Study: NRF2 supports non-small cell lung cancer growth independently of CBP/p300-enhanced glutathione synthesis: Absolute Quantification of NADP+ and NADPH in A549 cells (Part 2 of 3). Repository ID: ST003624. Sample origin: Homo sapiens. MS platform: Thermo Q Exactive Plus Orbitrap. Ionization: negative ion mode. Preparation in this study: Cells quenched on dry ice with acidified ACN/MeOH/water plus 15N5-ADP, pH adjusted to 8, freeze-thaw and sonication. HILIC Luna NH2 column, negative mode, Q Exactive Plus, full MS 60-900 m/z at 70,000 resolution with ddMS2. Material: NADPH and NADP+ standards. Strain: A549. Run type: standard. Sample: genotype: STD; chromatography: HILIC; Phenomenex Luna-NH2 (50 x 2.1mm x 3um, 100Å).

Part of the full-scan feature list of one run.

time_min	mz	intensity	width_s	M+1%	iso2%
7.57	241.051	1.1e5	12	21	-
7.57	414.985	6.0e4	29	-	-
7.57	352.929	5.7e4	206	-	-
7.57	120.022	5.8e5	3	-	-
7.57	164.513	3.0e5	12	12	-
7.57	153.008	2.8e4	7	-	-
7.58	205.013	1.3e5	11	-	-
7.58	175.504	2.7e4	9	-	-
7.58	62.022	7.5e4	54	-	-
7.58	60.020	3.8e4	1	-	-
7.58	216.980	2.9e4	6	-	-
7.59	175.043	9.2e5	2	-	-
7.59	330.034	3.7e5	13	-	-
7.59	154.941	1.3e5	8	-	-
7.59	286.044	4.5e4	11	-	-
7.59	197.061	4.1e4	10	-	-
7.59	76.970	3.3e5	5	-	-
7.59	143.021	3.1e5	6	-	-
7.59	120.524	1.0e5	12	-	-
7.59	172.952	7.4e4	5	-	-
7.59	217.034	2.9e4	11	-	-
7.60	156.944	1.1e6	2	-	-
7.61	96.978	3.3e4	31	-	-
7.62	164.012	1.5e6	13	-	-
7.62	94.981	1.1e6	3	-	-
7.62	61.988	9.8e5	7	-	-
7.62	120.022	5.7e5	6	-	-
7.62	73.030	4.5e5	2	-	-
7.62	99.007	2.3e5	7	-	-
7.62	351.012	1.0e5	13	-	-
7.62	331.036	5.9e4	11	-	-
7.62	196.053	1.4e5	12	-	-
7.63	76.970	3.2e5	4	-	-
7.63	142.518	1.2e5	13	-	-
7.63	173.962	3.6e4	14	-	-
7.63	156.944	1.1e6	3	-	-
7.64	216.973	3.1e4	12	-	-
7.67	61.021	4.4e4	2	-	-
7.67	141.030	4.3e4	5	-	-
7.67	217.026	3.3e4	6	-	-
7.67	73.030	3.8e5	1	-	-
7.68	216.986	6.5e4	17	-	-
7.69	175.043	9.3e5	10	-	-
7.69	172.950	7.5e4	16	-	-
7.69	94.981	1.1e6	2	-	-
7.69	73.030	3.7e5	3	-	-
7.69	76.970	3.0e5	3	-	-
7.69	359.015	7.4e4	335	-	-
7.69	540.002	2.6e4	21	-	-
7.71	73.030	3.7e5	1	-	-
7.71	175.003	5.4e4	4	-	-
7.71	141.033	2.9e4	14	-	-
7.71	216.980	2.6e4	5	-	-
7.72	132.982	4.5e5	3	-	-
7.72	99.007	2.2e5	1	-	-
7.72	68.996	1.2e5	26	-	-
7.72	94.981	1.1e6	4	-	-
7.72	155.002	3.7e5	5	-	-
7.72	157.951	2.9e4	15	-	-
7.73	73.030	4.2e5	2	-	-
7.73	172.966	7.6e4	6	-	-
7.74	117.020	7.0e4	144	-	-
7.76	73.030	3.9e5	2	-	-
7.77	76.970	3.0e5	2	-	-
7.78	156.944	1.1e6	7	-	-
7.78	61.988	1.0e6	8	-	-
7.78	132.982	4.6e5	5	-	-
7.80	76.970	3.3e5	3	-	-
7.80	99.007	1.9e5	2	-	-
7.82	155.002	3.8e5	13	-	-
7.83	141.012	3.2e5	6	-	-
7.83	172.951	7.5e4	8	-	-
7.84	94.981	1.0e6	2	-	-
7.84	99.007	2.2e5	17	-	-
7.84	173.962	3.3e4	28	-	-
7.85	73.030	4.1e5	2	-	-
7.85	458.000	5.3e4	190	-	-
7.86	76.970	3.0e5	4	-	-
7.87	155.947	1.5e6	1	-	-
7.87	99.007	1.8e5	2	-	-
7.88	73.030	4.0e5	2	-	-
7.88	175.043	1.0e6	20	-	-
7.89	155.947	1.5e6	2	-	-
7.89	216.982	4.4e4	2	-	-
7.89	94.981	1.2e6	4	-	-
7.89	76.970	3.3e5	3	-	-
7.89	141.012	3.1e5	9	-	-
7.89	172.951	7.7e4	19	-	-
7.89	299.013	3.0e4	5	-	-
7.91	172.966	7.3e4	5	-	-
7.93	217.027	3.1e4	5	-	-
7.93	156.944	1.1e6	5	-	-
7.95	60.020	4.5e4	1	-	-
7.95	94.981	1.1e6	3	-	-
7.95	73.030	4.3e5	2	-	-
7.95	76.970	3.1e5	2	-	-
7.95	61.021	6.6e4	5	-	-
7.95	172.966	6.3e4	5	-	-
7.97	143.021	3.0e5	2	-	-
7.97	60.020	3.6e4	2	-	-
7.97	285.994	2.7e4	7	-	-
7.99	141.012	2.9e5	10	-	-
7.99	141.028	4.5e4	5	-	-
8.00	232.937	2.7e4	7	-	-
8.00	99.007	2.0e5	3	-	-
8.01	76.970	3.0e5	4	-	-
8.01	172.966	7.0e4	4	-	-
8.01	94.981	1.1e6	3	-	-
8.01	61.988	1.0e6	5	-	-
8.01	143.021	3.2e5	6	-	-
8.02	172.952	6.7e4	4	-	-
8.04	156.944	1.0e6	3	-	-
8.05	216.983	4.0e4	6	-	-
8.06	73.030	4.2e5	4	-	-
8.06	76.970	3.2e5	4	-	-
8.08	172.965	6.8e4	5	-	-
8.08	216.979	3.3e4	3	-	-
8.08	217.023	5.0e4	3	-	-
8.08	141.004	4.0e4	4	-	-
8.09	141.012	2.9e5	10	-	-
8.09	154.942	1.1e5	9	-	-
8.09	156.944	1.0e6	3	-	-
8.11	94.981	1.2e6	8	-	-
8.11	143.021	3.1e5	5	-	-
8.11	99.007	2.1e5	3	-	-
8.11	68.996	1.2e5	14	-	-
8.11	216.983	4.4e4	15	-	-
8.12	61.988	1.0e6	8	-	-
8.12	172.966	6.5e4	5	-	-
8.13	155.947	1.5e6	3	-	-
8.13	73.030	4.0e5	2	-	-
8.14	141.012	2.9e5	8	-	-
8.14	76.970	2.9e5	4	-	-
8.14	243.033	4.1e4	6	-	-
8.14	116.929	2.3e5	10	-	-
8.14	99.007	2.1e5	2	-	-
8.14	216.973	3.9e4	7	-	-
8.14	217.036	3.1e4	4	-	-
8.15	172.952	6.6e4	1	-	-
8.18	156.944	1.1e6	3	-	-
8.18	172.966	6.6e4	3	-	-
8.18	99.007	2.0e5	1	-	-
8.19	94.981	1.1e6	2	-	-
8.19	141.012	3.0e5	11	-	-
8.21	99.007	2.2e5	9	-	-
8.21	61.988	9.7e5	1	-	-
8.21	96.960	9.5e4	318	-	-
8.22	172.950	6.9e4	5	-	-
8.22	143.021	3.2e5	5	-	-
8.22	196.903	3.3e4	9	-	-
8.22	232.913	2.7e4	2	-	-
8.23	155.947	1.5e6	2	-	-
8.23	156.944	9.8e5	2	-	-
8.23	154.942	1.2e5	7	-	-
8.24	94.981	1.1e6	2	-	-
8.24	216.980	3.3e4	10	-	-
8.25	172.950	8.9e4	19	-	-
8.25	496.988	5.3e4	140	-	-
8.25	61.988	9.6e5	2	-	-
8.26	132.982	4.2e5	1	-	-
8.26	141.012	3.4e5	6	-	-
8.26	172.966	6.7e4	4	-	-
8.26	272.922	2.7e4	27	-	-
8.26	172.952	9.0e4	2	-	-
8.27	143.021	3.2e5	7	-	-
8.27	76.970	3.1e5	4	-	-
8.27	73.030	3.9e5	3	-	-
8.27	172.965	6.2e4	4	-	-
8.28	156.944	9.7e5	1	-	-
8.30	61.988	9.5e5	2	-	-
8.30	142.020	1.6e6	4	-	-
8.30	156.944	1.0e6	2	-	-
8.30	202.030	2.8e4	4	-	-
8.31	299.013	2.8e4	3	-	-
8.34	61.988	9.8e5	4	-	-
8.34	216.973	2.7e4	6	-	-
8.35	141.012	2.9e5	7	-	-
8.35	141.013	2.8e5	2	-	-
8.35	99.007	2.2e5	4	-	-
8.35	142.020	1.6e6	4	-	-
8.35	175.043	9.6e5	13	-	-
8.35	73.030	4.3e5	2	-	-
8.35	143.021	3.3e5	7	-	-
8.35	96.978	3.2e4	55	-	-
8.35	173.962	3.1e4	18	-	-
8.36	94.981	1.1e6	4	-	-
8.36	156.944	1.1e6	3	-	-
8.36	132.982	4.7e5	4	-	-
8.37	76.970	3.4e5	5	-	-
8.38	132.982	4.5e5	2	-	-
8.38	410.585	5.0e4	4	-	-
8.38	216.983	3.8e4	9	-	-
8.39	94.981	1.1e6	1	-	-
8.39	73.030	4.2e5	11	-	-
8.39	172.966	6.7e4	15	-	-
8.40	141.012	3.0e5	9	-	-
8.40	154.941	1.3e5	10	-	-
8.41	60.020	4.1e4	3	-	-
8.42	142.020	1.5e6	3	-	-
8.42	156.944	1.1e6	2	-	-
8.42	94.981	1.0e6	1	-	-
8.42	175.043	9.5e5	15	-	-
8.43	132.982	4.4e5	2	-	-
8.44	156.944	1.0e6	2	-	-
8.44	61.988	9.7e5	3	-	-
8.44	94.981	1.1e6	2	-	-
8.46	217.026	3.0e4	4	-	-
8.46	156.944	1.1e6	2	-	-
8.46	132.982	4.5e5	3	-	-
8.46	141.012	2.8e5	11	-	-
8.47	94.981	1.0e6	2	-	-
8.47	76.970	2.9e5	3	-	-
8.50	132.982	4.1e5	1	3	-
8.51	61.988	1.1e6	8	-	-
8.51	132.982	4.4e5	1	3	-
8.51	89.025	1.7e5	196	-	-
8.52	76.970	3.1e5	11	-	-
8.52	141.023	2.6e5	23	-	-
8.52	172.966	7.1e4	8	-	-
8.52	299.013	3.4e4	4	-	-
8.54	132.982	4.4e5	3	-	-
8.54	156.944	9.7e5	4	-	-
8.55	216.979	2.7e4	10	-	-
8.56	155.002	3.8e5	7	-	-
8.56	172.950	6.7e4	4	-	-
8.57	156.944	9.1e5	2	-	-
8.58	142.020	1.5e6	2	19	-
8.58	73.030	4.2e5	3	-	-
8.58	299.013	3.6e4	3	-	-
8.59	172.965	6.3e4	10	-	-
8.59	202.030	3.1e4	4	-	-
8.59	155.947	1.4e6	3	-	-
8.59	217.027	3.0e4	3	-	-
8.60	94.981	1.1e6	5	-	-
8.60	61.988	9.7e5	3	-	-
8.60	132.982	4.5e5	3	-	-
8.60	141.012	3.2e5	9	-	-
8.61	156.944	1.0e6	3	-	-
8.61	155.947	1.5e6	4	-	-
8.63	141.012	3.1e5	10	3	-
8.63	68.996	1.2e5	25	-	-
8.63	61.021	5.8e4	2	-	-
8.64	73.030	4.2e5	2	-	-
8.65	217.035	2.6e4	3	-	-
8.65	156.944	9.6e5	3	-	-
8.66	143.021	3.3e5	5	-	-
8.67	141.012	3.0e5	7	-	-
8.67	217.027	2.8e4	3	-	-
8.68	76.970	2.8e5	2	-	-
8.70	73.030	4.2e5	1	-	-
8.71	173.961	3.2e4	5	-	-
8.71	94.981	1.1e6	2	-	-
8.71	141.028	4.4e4	9	-	-
8.71	141.005	3.7e4	3	-	-
8.71	216.980	2.8e4	3	-	-
8.72	155.947	1.5e6	4	-	-
8.72	175.043	9.4e5	3	-	-
8.72	61.988	9.9e5	6	-	-
8.72	132.982	4.7e5	2	-	-
8.72	76.970	3.0e5	2	-	-
8.72	99.007	2.2e5	7	-	-
8.72	299.013	3.0e4	4	-	-
8.74	156.944	1.0e6	4	-	-
8.74	172.950	6.9e4	5	-	-
8.75	141.001	2.8e4	10	-	-
8.76	156.944	9.9e5	2	-	-
8.76	61.988	9.4e5	2	-	-
8.76	154.941	1.2e5	5	-	-
8.77	94.981	1.1e6	3	-	-
8.77	76.970	3.0e5	3	-	-
8.77	143.021	2.9e5	5	-	-
8.77	83.025	2.3e5	100	-	-
8.77	217.033	3.2e4	5	-	-
8.78	172.966	6.8e4	6	-	-
8.78	94.981	1.0e6	1	-	-
8.78	132.982	4.4e5	5	-	-
8.79	175.043	9.7e5	13	-	-
8.79	73.030	4.1e5	2	-	-
8.79	60.020	4.1e4	2	-	-
8.81	94.981	1.1e6	2	-	-
8.81	155.002	3.9e5	8	-	-
8.81	76.970	3.0e5	2	-	-
8.82	216.983	3.4e4	10	-	-
8.84	143.021	3.2e5	5	-	-
8.84	99.007	2.3e5	11	-	-
8.85	94.981	1.1e6	4	-	-
8.85	132.982	4.7e5	8	-	-
8.85	99.007	2.3e5	2	-	-
8.85	68.996	1.1e5	9	-	-
8.85	172.951	6.5e4	6	-	-
8.85	141.034	2.9e4	4	-	-
8.85	217.035	2.7e4	11	-	-
8.86	216.978	2.7e4	5	-	-
8.88	141.012	3.1e5	10	-	-
8.88	232.913	2.6e4	3	-	-
8.89	73.030	4.1e5	5	-	-
8.89	76.970	2.9e5	3	-	-
8.91	142.020	1.5e6	3	-	-
8.92	156.944	1.0e6	2	-	-
8.92	141.012	3.0e5	11	-	-
8.92	96.978	2.7e4	10	-	-
8.93	216.979	2.9e4	2	-	-
8.94	155.947	1.5e6	4	-	-
8.94	73.030	4.1e5	2	-	-
8.97	156.944	1.0e6	5	-	-
8.97	116.929	2.3e5	47	-	-
8.97	175.043	9.8e5	11	-	-
8.98	141.023	2.7e5	26	-	-
8.98	73.030	4.1e5	6	-	-
8.98	76.970	3.0e5	4	-	-
8.99	61.988	9.9e5	6	-	-
8.99	132.982	4.9e5	10	3	-
8.99	141.013	2.9e5	2	-	-
8.99	68.996	1.2e5	18	-	-
8.99	562.960	3.0e4	6	-	-
9.02	155.947	1.5e6	3	-	-
9.02	172.950	7.0e4	9	-	-
9.03	143.021	3.2e5	7	-	-
9.03	141.013	2.8e5	3	-	-
9.04	255.960	2.7e4	23	-	-
9.06	94.981	1.1e6	5	-	-
9.06	76.970	3.0e5	5	-	-
9.06	216.979	3.1e4	6	-	-
9.06	96.978	3.0e4	3	-	-
9.06	141.012	3.0e5	10	-	-
9.06	172.951	6.7e4	5	-	-
9.07	83.025	2.1e5	12	-	-
9.09	73.030	4.1e5	2	-	-
9.09	172.966	6.0e4	4	-	-
9.09	217.026	3.0e4	23	-	-
9.09	156.944	1.0e6	9	-	-
9.09	76.970	3.2e5	4	-	-
9.09	216.982	4.4e4	5	-	-
9.11	141.012	2.7e5	6	-	-
9.11	154.942	1.1e5	9	-	-
9.12	155.002	3.8e5	5	-	-
9.12	141.012	2.8e5	5	-	-
9.13	94.981	1.1e6	4	-	-
9.13	61.988	9.9e5	7	-	-
9.13	173.962	2.8e4	2	-	-
9.13	202.029	2.7e4	5	-	-
9.14	73.030	4.2e5	5	-	-
9.15	155.947	1.4e6	2	-	-
9.15	141.023	2.5e5	17	-	-
9.15	61.021	5.4e4	2	-	-
9.15	243.033	4.2e4	4	39	-
9.16	141.012	3.0e5	10	-	-
9.16	76.970	2.9e5	2	-	-
9.16	172.966	6.2e4	3	-	-
9.18	132.982	4.5e5	3	2	-
9.18	216.983	4.2e4	6	-	-
9.19	172.965	6.6e4	5	-	-
9.19	173.962	3.6e4	4	-	-
9.20	175.043	9.6e5	5	-	-
9.20	217.034	3.1e4	3	-	-
9.22	132.982	4.7e5	3	-	-
9.22	94.981	1.0e6	3	-	-
9.22	156.944	9.4e5	2	-	-
9.22	141.012	3.2e5	13	-	-
9.22	143.021	3.1e5	4	-	-
9.22	154.941	1.2e5	17	-	-
9.22	172.952	8.8e4	12	-	-
9.22	172.950	8.6e4	8	-	-
9.23	76.970	3.3e5	5	-	-
9.23	216.983	3.8e4	11	-	-
9.23	73.030	4.0e5	5	-	-
9.24	83.025	2.0e5	6	-	-
9.24	96.978	2.7e4	15	-	-
9.24	61.988	1.0e6	4	-	-
9.25	94.981	1.1e6	1	-	-
9.25	156.944	9.1e5	1	-	-
9.26	73.030	4.1e5	1	-	-
9.26	155.002	3.8e5	5	-	-
9.28	76.970	2.8e5	1	-	-
9.28	73.030	4.2e5	2	-	-
9.29	141.030	3.9e4	3	-	-
9.30	94.981	1.1e6	4	-	-
9.30	61.988	9.9e5	6	-	-
9.30	175.043	9.6e5	5	-	-
9.30	132.982	4.9e5	9	3	-
9.30	76.970	3.4e5	2	-	-
9.30	217.027	3.3e4	12	-	-
9.30	73.030	4.5e5	4	-	-
9.31	172.966	6.9e4	12	-	-
9.32	156.944	1.1e6	4	-	-
9.32	175.043	9.4e5	1	-	-
9.33	155.947	1.5e6	6	-	-
9.34	68.996	1.2e5	6	-	-
9.35	76.970	2.9e5	2	-	-
9.35	216.980	3.1e4	3	-	-
9.35	94.981	1.0e6	2	-	-
9.35	99.007	2.3e5	6	-	-
9.36	173.962	3.5e4	4	-	-
9.36	217.027	3.0e4	3	-	-
9.37	61.988	9.7e5	1	-	-
9.37	73.030	4.1e5	2	-	-
9.38	76.970	3.0e5	4	-	-
9.39	172.966	6.4e4	5	-	-
9.40	61.988	9.2e5	2	-	-
9.43	156.944	1.1e6	12	-	-
